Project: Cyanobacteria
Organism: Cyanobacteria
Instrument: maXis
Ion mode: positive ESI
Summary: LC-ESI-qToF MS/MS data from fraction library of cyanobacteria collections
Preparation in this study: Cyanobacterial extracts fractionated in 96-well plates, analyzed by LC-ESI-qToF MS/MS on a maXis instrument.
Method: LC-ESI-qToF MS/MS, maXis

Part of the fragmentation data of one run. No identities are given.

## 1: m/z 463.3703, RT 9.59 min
- very strong (50-100%): 242.213, 270.242, 298.272
- strong (15-50%): 128.950, 185.883, 200.956, 214.180, 238.899, 265.103, 271.246, 279.223, 297.254, 299.280, 352.836

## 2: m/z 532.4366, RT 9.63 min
- very strong (50-100%): 335.287, 380.776, 464.371, 521.877, 529.393, 529.879
- strong (15-50%): 211.125, 235.164, 249.201, 352.252, 368.330, 424.303, 461.342, 521.363

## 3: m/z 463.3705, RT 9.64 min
- very strong (50-100%): 97.002, 151.117, 158.967, 161.016, 167.059, 214.178, 242.211, 242.280, 243.215, 270.303, 298.267, 311.297, 337.181, 425.349

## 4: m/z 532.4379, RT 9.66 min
- very strong (50-100%): 226.948, 521.875, 529.381, 529.872, 530.415
- strong (15-50%): 133.085, 169.197, 235.131, 253.154, 270.251, 326.225, 367.325, 451.809, 530.286

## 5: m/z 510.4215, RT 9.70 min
- very strong (50-100%): 508.581
- strong (15-50%): 210.114, 220.067, 264.912, 285.268, 306.886, 376.911, 446.339, 471.141, 495.802, 499.351
- medium (4-15%): 235.134, 312.853, 367.173

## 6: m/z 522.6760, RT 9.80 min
- very strong (50-100%): 114.894, 177.115, 184.889, 242.282, 270.317, 271.318, 320.863, 349.162, 372.891, 375.845, 388.855, 414.262, 488.828, 489.323

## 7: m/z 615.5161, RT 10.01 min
- very strong (50-100%): 146.116, 147.115, 154.055, 226.948, 323.867, 325.696, 364.215, 365.226, 375.301, 404.286, 534.261, 553.176, 582.390, 589.839

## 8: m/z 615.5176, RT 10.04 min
- very strong (50-100%): 146.118, 272.106, 272.250, 295.294, 305.180, 312.736, 320.146, 497.119, 503.291, 540.231, 576.441, 582.904, 611.441, 611.929

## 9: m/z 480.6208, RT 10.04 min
- very strong (50-100%): 413.263
- strong (15-50%): 174.935, 226.942, 228.215, 232.832, 256.299, 257.255, 301.138, 371.163, 414.263, 415.264, 423.010, 477.318, 478.321

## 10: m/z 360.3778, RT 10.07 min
- very strong (50-100%): 158.963, 226.951
- strong (15-50%): 174.985, 226.289, 260.830, 261.100, 303.143, 320.288, 328.901, 329.124, 334.282, 341.298, 355.907

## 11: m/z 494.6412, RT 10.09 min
- very strong (50-100%): 226.954, 242.278, 270.312, 362.932, 492.544
- strong (15-50%): 130.160, 155.067, 165.059, 240.273, 317.140, 322.321, 358.163, 424.435, 489.814

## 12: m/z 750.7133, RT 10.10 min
- very strong (50-100%): 413.265
- strong (15-50%): 414.265
- medium (4-15%): 208.125, 208.967, 277.098, 296.677, 301.139, 302.143, 360.325, 391.281, 415.267, 709.377, 746.853, 748.586

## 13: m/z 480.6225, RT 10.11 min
- very strong (50-100%): 135.117, 166.161, 167.016, 172.027, 239.169, 242.291, 359.951, 412.810, 413.256, 431.297, 465.197, 466.877, 467.040, 478.320

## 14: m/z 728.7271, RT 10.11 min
- very strong (50-100%): 391.280
- strong (15-50%): 392.283
- medium (4-15%): 185.887, 226.949, 279.153, 291.299, 320.861, 320.926, 331.964, 361.243, 393.294, 430.914, 525.890, 685.448

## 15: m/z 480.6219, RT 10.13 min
- very strong (50-100%): 176.039, 187.980, 209.192, 215.009, 226.265, 348.902, 352.895, 357.313, 368.878, 413.253, 459.885, 464.468, 477.317, 478.315

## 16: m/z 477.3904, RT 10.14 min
- very strong (50-100%): 171.008, 326.156, 383.854, 413.269, 475.316
- strong (15-50%): 135.048, 242.286, 253.059, 282.886, 284.324, 361.334, 396.453, 444.796, 475.414

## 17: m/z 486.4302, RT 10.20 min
- very strong (50-100%): 153.054, 191.186, 226.952, 254.206, 262.108, 266.143, 274.774, 348.864, 388.315, 396.258, 442.214, 483.530, 483.767, 484.539

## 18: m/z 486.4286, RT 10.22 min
- very strong (50-100%): 132.822, 158.964, 172.123, 226.905, 240.263, 308.907, 332.816, 367.884, 374.225, 416.780, 483.661
- strong (15-50%): 235.129, 362.147, 375.728

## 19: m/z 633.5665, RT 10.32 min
- very strong (50-100%): 226.951, 362.927, 430.912
- strong (15-50%): 158.960, 200.958, 227.950, 294.935, 347.795, 631.446
- medium (4-15%): 287.146, 547.946, 599.082, 599.383, 630.498

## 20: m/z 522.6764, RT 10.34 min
- very strong (50-100%): 270.315, 388.844, 520.595
- strong (15-50%): 165.047, 178.086, 228.122, 252.873, 271.312, 285.167, 363.836, 385.178, 420.059, 461.753, 520.345

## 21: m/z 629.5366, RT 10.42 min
- very strong (50-100%): 127.041, 146.120, 158.960, 219.927, 295.150, 305.204, 330.997, 365.233, 371.160, 430.920, 508.335, 520.332, 563.478, 587.554

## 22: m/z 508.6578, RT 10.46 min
- very strong (50-100%): 158.957, 184.884, 194.150, 205.130, 227.953, 248.047, 270.309, 282.876, 371.163, 407.208, 421.284, 442.307, 446.414, 506.579

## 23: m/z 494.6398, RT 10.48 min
- very strong (50-100%): 270.242, 492.402
- strong (15-50%): 226.950
- medium (4-15%): 242.287, 271.246, 492.548
- weak (0-4%): 362.927, 453.787

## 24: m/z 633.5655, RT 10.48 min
- very strong (50-100%): 226.948, 362.925, 430.910, 630.440
- strong (15-50%): 142.058, 158.963, 227.954, 563.475, 631.442
- medium (4-15%): 141.055, 156.070, 203.103, 243.116, 566.877

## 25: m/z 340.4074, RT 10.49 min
- very strong (50-100%): 338.337
- strong (15-50%): 112.121, 121.098, 170.151, 212.211, 231.023, 268.255, 321.319
- medium (4-15%): 176.100, 184.177, 223.136, 240.193, 240.995

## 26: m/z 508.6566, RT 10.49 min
- very strong (50-100%): 226.950, 271.320, 284.341, 306.894, 307.804, 415.735, 505.342, 506.568
- strong (15-50%): 190.903, 262.878, 304.791, 346.787, 415.780, 508.651

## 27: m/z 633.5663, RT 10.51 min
- very strong (50-100%): 630.439
- strong (15-50%): 158.963, 226.951, 362.924, 430.913, 631.448
- medium (4-15%): 155.069, 171.058, 246.114, 287.150, 294.935, 588.810, 629.435, 633.558

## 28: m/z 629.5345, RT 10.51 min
- very strong (50-100%): 492.406, 503.302
- strong (15-50%): 142.066, 158.962, 235.836, 243.119, 244.132, 270.236, 294.938, 366.894, 430.905, 493.405, 543.332, 627.643

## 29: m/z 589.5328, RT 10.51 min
- very strong (50-100%): 137.070, 158.965, 184.882, 188.065, 226.942, 249.157, 320.865, 463.308, 587.425
- strong (15-50%): 186.083, 193.046, 270.248, 328.875, 524.709

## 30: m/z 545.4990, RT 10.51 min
- very strong (50-100%): 132.984, 171.063, 188.983, 226.948, 252.872, 253.886, 258.956, 326.875, 333.160, 385.276, 419.279, 421.268, 543.371, 543.408

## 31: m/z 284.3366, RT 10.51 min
- very strong (50-100%): 115.963, 120.086, 121.963, 133.848, 137.096, 174.858, 192.874, 208.102, 210.131, 257.054, 261.908, 265.142

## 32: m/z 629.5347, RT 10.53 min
- very strong (50-100%): 158.960, 183.088, 220.933, 226.947, 231.026, 288.924, 291.190, 326.887, 430.911, 492.401, 503.288, 504.309, 556.853, 565.012

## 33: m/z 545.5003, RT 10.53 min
- very strong (50-100%): 112.045, 155.070, 184.881, 286.992, 294.932, 308.898, 362.191, 430.856, 444.357, 471.392, 481.383, 526.499, 543.394, 543.596

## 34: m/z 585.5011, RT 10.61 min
- very strong (50-100%): 226.949, 582.896, 583.427
- strong (15-50%): 156.100, 333.166, 334.967, 426.738, 447.285, 463.305, 467.286, 481.207, 576.895, 582.398, 583.904

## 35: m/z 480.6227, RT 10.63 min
- very strong (50-100%): 228.274, 240.263, 242.275, 254.291, 270.315, 286.317, 341.944, 342.846, 432.392, 441.292, 442.172, 464.514, 468.283, 478.454

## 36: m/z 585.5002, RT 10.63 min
- very strong (50-100%): 582.393
- strong (15-50%): 183.095, 217.076, 226.948, 281.288, 290.860, 337.158, 424.737, 453.709, 505.274, 515.331, 536.779, 541.289, 582.895

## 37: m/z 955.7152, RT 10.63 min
- very strong (50-100%): 118.933, 158.962, 163.105, 226.949, 242.922, 273.140, 362.926, 364.754, 389.163, 466.541, 522.603, 775.814, 816.864, 879.639

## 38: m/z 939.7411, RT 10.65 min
- very strong (50-100%): 226.951, 528.301, 634.876, 661.407
- strong (15-50%): 158.964, 219.182, 301.180, 498.892, 662.411, 702.856, 709.834, 919.250, 936.630, 937.578

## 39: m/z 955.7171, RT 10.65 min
- very strong (50-100%): 226.950
- strong (15-50%): 131.072, 220.926, 224.117, 327.141, 332.969, 430.909, 462.192, 474.384, 527.698, 599.349, 616.014, 671.462, 951.646

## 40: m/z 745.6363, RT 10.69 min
- very strong (50-100%): 709.380
- strong (15-50%): 226.949, 710.385
- medium (4-15%): 184.071, 200.959, 444.884, 532.376, 533.212, 546.106, 608.875, 632.403, 706.879, 711.299, 743.709

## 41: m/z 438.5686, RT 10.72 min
- very strong (50-100%): 214.248, 329.244, 371.165, 436.362
- strong (15-50%): 100.074, 158.968, 175.953, 186.894, 215.263, 226.955, 300.778, 306.887, 346.800, 411.183

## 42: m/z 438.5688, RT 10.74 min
- very strong (50-100%): 185.885, 186.891, 196.850, 212.237, 243.282, 389.715, 436.505
- strong (15-50%): 135.060, 159.963, 186.214, 241.738, 321.854, 338.155, 426.353

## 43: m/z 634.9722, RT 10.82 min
- very strong (50-100%): 226.950, 633.470
- strong (15-50%): 158.962, 362.924, 430.913, 498.903, 632.437
- medium (4-15%): 171.991, 243.121, 294.938, 346.002, 499.924, 631.432, 632.511

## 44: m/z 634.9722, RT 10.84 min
- very strong (50-100%): 226.950, 362.925, 633.469
- strong (15-50%): 158.963, 430.913, 498.897, 633.408
- medium (4-15%): 135.055, 235.124, 301.713, 462.860, 566.881, 589.408, 609.065

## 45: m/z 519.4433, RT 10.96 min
- very strong (50-100%): 138.071, 242.255, 270.310, 277.149, 296.307, 320.866, 453.105, 454.181, 464.538, 473.269, 481.548, 517.538, 517.581
- strong (15-50%): 207.168

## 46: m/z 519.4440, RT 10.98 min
- very strong (50-100%): 270.312, 330.844, 407.232
- strong (15-50%): 216.923, 226.952, 333.871, 351.163, 381.290, 464.550, 515.782, 516.359, 516.532, 517.358, 517.421

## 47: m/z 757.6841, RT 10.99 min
- very strong (50-100%): 713.384
- strong (15-50%): 158.962, 226.948, 645.442, 697.351, 712.386
- medium (4-15%): 252.876, 450.144, 573.697, 624.852, 711.389, 714.393, 755.521, 757.676

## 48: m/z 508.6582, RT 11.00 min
- very strong (50-100%): 226.951
- strong (15-50%): 158.965, 184.887, 242.923, 256.269, 256.292, 270.315, 330.892, 395.209, 439.149, 505.409, 505.512, 506.414, 506.563

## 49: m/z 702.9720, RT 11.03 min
- very strong (50-100%): 226.951, 430.911, 700.471
- strong (15-50%): 158.961, 302.134, 345.157, 362.921, 498.899, 528.323, 566.888, 634.876, 670.457, 698.991
- medium (4-15%): 274.148

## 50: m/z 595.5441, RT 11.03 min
- very strong (50-100%): 158.963, 189.108, 191.057, 226.950, 252.872, 283.259, 362.922, 388.856, 545.386, 553.445, 593.449
- strong (15-50%): 311.295, 460.910, 555.040

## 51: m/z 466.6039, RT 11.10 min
- very strong (50-100%): 98.984, 116.060, 158.963, 167.189, 214.257, 226.946, 252.882, 270.317, 299.193, 394.373, 432.755, 433.778, 461.382, 464.522

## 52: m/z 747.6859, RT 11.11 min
- very strong (50-100%): 709.383
- strong (15-50%): 710.387, 711.382
- medium (4-15%): 693.353
- weak (0-4%): 712.389

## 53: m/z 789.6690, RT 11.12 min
- very strong (50-100%): 207.099, 226.951, 228.953, 233.077, 279.084, 297.100, 617.407, 678.432, 709.378, 729.528, 730.536, 786.600, 787.544
- strong (15-50%): 362.939

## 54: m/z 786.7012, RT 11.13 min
- very strong (50-100%): 279.087, 297.095, 362.926, 709.378, 729.535
- strong (15-50%): 213.021, 226.950, 280.094, 617.412, 618.406, 677.423, 678.437, 730.527, 731.534

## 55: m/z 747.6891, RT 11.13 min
- very strong (50-100%): 709.383
- strong (15-50%): 710.384, 711.383
- medium (4-15%): 693.348
- weak (0-4%): 695.354, 712.385

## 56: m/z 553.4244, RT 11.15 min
- very strong (50-100%): 497.280, 551.425
- strong (15-50%): 498.278, 550.623, 551.497
- medium (4-15%): 226.244, 226.950, 254.286, 441.215, 442.225, 463.020, 499.281, 551.360, 551.635

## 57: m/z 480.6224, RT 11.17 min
- very strong (50-100%): 186.888, 199.981, 226.948, 241.140, 242.282, 256.293, 257.296, 258.271, 285.328, 352.390, 367.039, 370.199, 467.695, 477.320

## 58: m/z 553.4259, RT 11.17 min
- very strong (50-100%): 551.426
- strong (15-50%): 497.273, 498.281, 550.631, 551.500, 553.428
- medium (4-15%): 216.921, 226.954, 270.273, 286.035, 298.352, 315.017, 546.038, 550.406

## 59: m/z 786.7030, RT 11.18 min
- very strong (50-100%): 226.950, 279.083
- strong (15-50%): 173.055, 179.123, 297.095, 354.173, 362.924, 430.917, 677.418, 678.417, 709.384, 729.529, 783.172, 784.568

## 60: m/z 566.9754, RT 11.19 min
- very strong (50-100%): 226.951, 362.926, 430.911
- strong (15-50%): 158.963, 294.937
- medium (4-15%): 227.955, 296.986, 299.126, 363.002, 363.925, 364.932, 473.380, 533.832, 563.434
